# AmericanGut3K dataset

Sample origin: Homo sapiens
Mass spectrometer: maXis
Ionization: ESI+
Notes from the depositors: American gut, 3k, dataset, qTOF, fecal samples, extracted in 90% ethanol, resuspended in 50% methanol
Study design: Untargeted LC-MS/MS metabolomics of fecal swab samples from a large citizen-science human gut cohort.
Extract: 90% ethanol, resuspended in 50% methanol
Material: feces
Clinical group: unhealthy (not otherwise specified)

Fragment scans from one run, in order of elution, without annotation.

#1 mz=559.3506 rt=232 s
559.3451   29 / 557.3028   20 / 543.3283   6 / 541.3241   31 / 524.3267   7 / 523.3209   7 / 519.1845   5 / 518.9424   8 / 500.2973   5 / 475.0954   5 / 436.2247   6 / 435.2559   14 / 435.1073   6 / 347.2046   10 / 318.7026   6 / 304.1896   8 / 303.1782   9 / 265.1293   5 / 259.1549   11 / 255.1025   5 / 241.1466   8 / 237.2830   5 / 237.1421   6 / 236.8187   5 / 232.1349   6 / 221.1184   7 / 216.1317   18 / 216.0846   6 / 215.1266   100 / 201.0463   5 / 199.1248   8 / 165.1212   5 / 156.9631   6 / 155.0998   5 / 125.0939   8 / 89.0589   21

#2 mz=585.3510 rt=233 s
585.3450   12 / 568.3381   17 / 567.3354   36 / 560.2222   7 / 559.2822   8 / 532.0163   7 / 525.2748   7 / 523.3005   8 / 500.1939   6 / 497.3068   6 / 475.2638   7 / 470.9229   6 / 457.2967   6 / 414.5108   7 / 397.4339   7 / 391.2329   22 / 365.2035   7 / 348.2104   8 / 347.2064   7 / 339.7249   6 / 305.1566   7 / 283.0896   9 / 259.1494   15 / 239.1470   6 / 221.1486   8 / 216.1273   18 / 215.1278   100 / 184.1052   7 / 178.1212   6 / 177.1105   7 / 155.0968   8 / 153.1226   7 / 133.0801   9 / 125.0946   18 / 90.0644   9 / 89.0585   22

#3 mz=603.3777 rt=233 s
603.3818   17 / 600.3291   3 / 587.3616   2 / 586.3668   2 / 585.3489   20 / 568.3392   3 / 567.3329   12 / 435.2530   4 / 415.2859   2 / 392.2548   2 / 391.2328   5 / 348.2073   3 / 347.2086   2 / 329.1976   2 / 317.1538   2 / 303.1813   15 / 301.1612   3 / 261.1595   2 / 260.1551   2 / 259.1531   9 / 253.1399   2 / 241.1388   2 / 216.1318   22 / 215.1280   100 / 197.1182   4 / 151.1098   3 / 133.0841   9 / 125.0930   3 / 115.0755   3 / 90.0615   3

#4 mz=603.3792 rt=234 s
603.3748   17 / 586.3538   3 / 585.3502   16 / 567.3304   8 / 347.2055   6 / 305.1787   2 / 303.1766   7 / 259.1534   11 / 241.1436   2 / 216.1328   5 / 215.1272   100 / 197.1179   2 / 171.0991   4 / 133.0880   4 / 89.0590   9

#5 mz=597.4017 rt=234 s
595.3498   100 / 595.3057   12 / 572.2950   10 / 470.2586   32 / 465.3059   11 / 417.3380   10 / 401.3400   18 / 400.3348   15 / 399.3254   53 / 381.3084   27 / 355.1242   10 / 346.1821   14 / 345.1899   38 / 344.1655   10 / 315.0300   14 / 312.9871   14 / 300.2353   16 / 289.2151   14 / 287.2002   15 / 285.1594   18 / 272.1576   13 / 271.2039   47 / 259.1529   12 / 253.1994   11 / 251.1795   12 / 249.1834   14 / 241.1544   12 / 227.1745   17 / 215.1277   78 / 201.1325   10 / 199.0225   11 / 177.1105   22 / 157.0964   11 / 139.0762   37 / 109.0984   10 / 85.0984   10

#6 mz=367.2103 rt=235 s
367.2073   100 / 365.1802   6 / 365.1491   4 / 357.2299   5 / 347.1777   4 / 335.1888   7 / 322.9419   5 / 303.0742   5 / 291.0341   7 / 251.0976   6 / 249.0890   6 / 219.0982   3 / 216.9293   9 / 199.1908   5 / 193.1000   7 / 184.1849   5 / 137.0570   5 / 136.0774   5 / 133.1010   6 / 133.0843   4

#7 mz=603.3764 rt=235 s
603.3746   20 / 601.3362   7 / 586.3571   8 / 586.3378   5 / 585.3616   17 / 569.3538   6 / 568.3419   8 / 567.3358   18 / 523.3417   5 / 508.2834   5 / 488.3387   6 / 479.2846   4 / 479.1989   4 / 402.1938   4 / 348.2084   4 / 347.2069   6 / 347.1091   7 / 330.1164   4 / 303.1777   27 / 301.1525   7 / 273.0952   4 / 270.1856   7 / 259.1579   16 / 257.1480   6 / 254.1393   5 / 222.2304   6 / 216.1351   13 / 215.1275   100 / 197.1205   8 / 188.0710   5 / 177.1104   6 / 177.0824   4 / 143.1301   4 / 133.0848   5 / 125.0969   10 / 89.0583   10

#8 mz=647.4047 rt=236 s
647.4021   25 / 630.4009   6 / 629.3788   14 / 612.3772   4 / 611.3641   11 / 602.2242   2 / 567.3416   2 / 497.0304   2 / 463.2666   5 / 459.3031   3 / 393.2490   2 / 391.2345   5 / 347.2039   5 / 304.1970   2 / 303.1819   13 / 295.1136   3 / 265.1401   2 / 259.1560   17 / 216.1293   14 / 215.1280   100 / 197.1197   4 / 177.1095   2 / 155.1042   2 / 133.0867   15 / 131.0704   5 / 108.9436   3 / 89.0620   7

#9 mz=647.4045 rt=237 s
647.4000   15 / 645.3898   2 / 644.0004   2 / 630.3836   7 / 629.3756   13 / 612.3531   4 / 611.3616   10 / 347.2162   3 / 333.1790   2 / 304.1832   4 / 303.1783   8 / 259.1595   8 / 259.1367   3 / 239.0351   2 / 232.1319   3 / 216.1307   9 / 215.1271   100 / 197.1159   6 / 189.1158   2 / 177.1155   6 / 153.0950   3 / 133.0848   14 / 89.0604   9

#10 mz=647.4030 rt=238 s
644.0038   10 / 636.3309   4 / 630.3699   10 / 629.4481   5 / 629.3793   13 / 611.3773   14 / 577.9721   6 / 575.4924   4 / 519.2437   4 / 458.5099   5 / 397.2621   4 / 388.0065   4 / 370.2344   4 / 347.1974   9 / 343.0157   6 / 334.2136   4 / 330.2002   4 / 303.9277   5 / 303.1842   14 / 270.1147   4 / 269.1864   4 / 265.0389   7 / 260.1523   5 / 259.1546   25 / 247.1585   4 / 241.1366   6 / 239.1559   5 / 225.9960   5 / 216.1346   5 / 215.1279   100 / 177.1169   4 / 171.0991   4 / 133.0836   22 / 123.0074   5 / 99.9827   5 / 89.0602   11

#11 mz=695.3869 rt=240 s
695.3813   100 / 693.4326   1 / 692.4297   8 / 692.3580   1 / 685.9388   2 / 679.3512   2 / 675.3988   2 / 673.2624   1 / 639.1312   2 / 618.2868   1 / 605.2843   2 / 574.2582   2 / 565.2683   2 / 532.6403   2 / 507.2710   5 / 500.2184   2 / 481.2732   2 / 410.2211   1 / 408.1671   2 / 340.9734   2 / 324.1830   1 / 304.1770   2 / 288.0629   1 / 285.9308   2 / 268.8483   2 / 232.9518   2 / 226.1327   2 / 221.0905   2 / 217.1378   2 / 215.1288   3 / 205.1295   2 / 167.0798   2 / 161.1019   2 / 133.0647   1 / 99.0421   2 / 89.0583   1

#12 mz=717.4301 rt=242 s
717.4332   24 / 715.8407   9 / 715.3917   12 / 715.3133   12 / 700.4190   15 / 699.4122   22 / 679.0973   11 / 651.4894   10 / 644.0249   10 / 628.2441   16 / 609.3757   9 / 552.0894   13 / 550.3867   10 / 547.3439   10 / 503.3274   11 / 491.2795   13 / 393.1894   9 / 347.2050   17 / 337.0807   9 / 327.1971   9 / 321.1507   11 / 309.1902   10 / 303.1794   20 / 263.1248   11 / 259.1557   47 / 246.9840   12 / 243.1573   13 / 221.1313   9 / 216.1330   34 / 215.1246   100 / 197.0687   12 / 177.1026   12 / 133.0841   23 / 127.0630   9 / 95.0483   12 / 90.0672   11
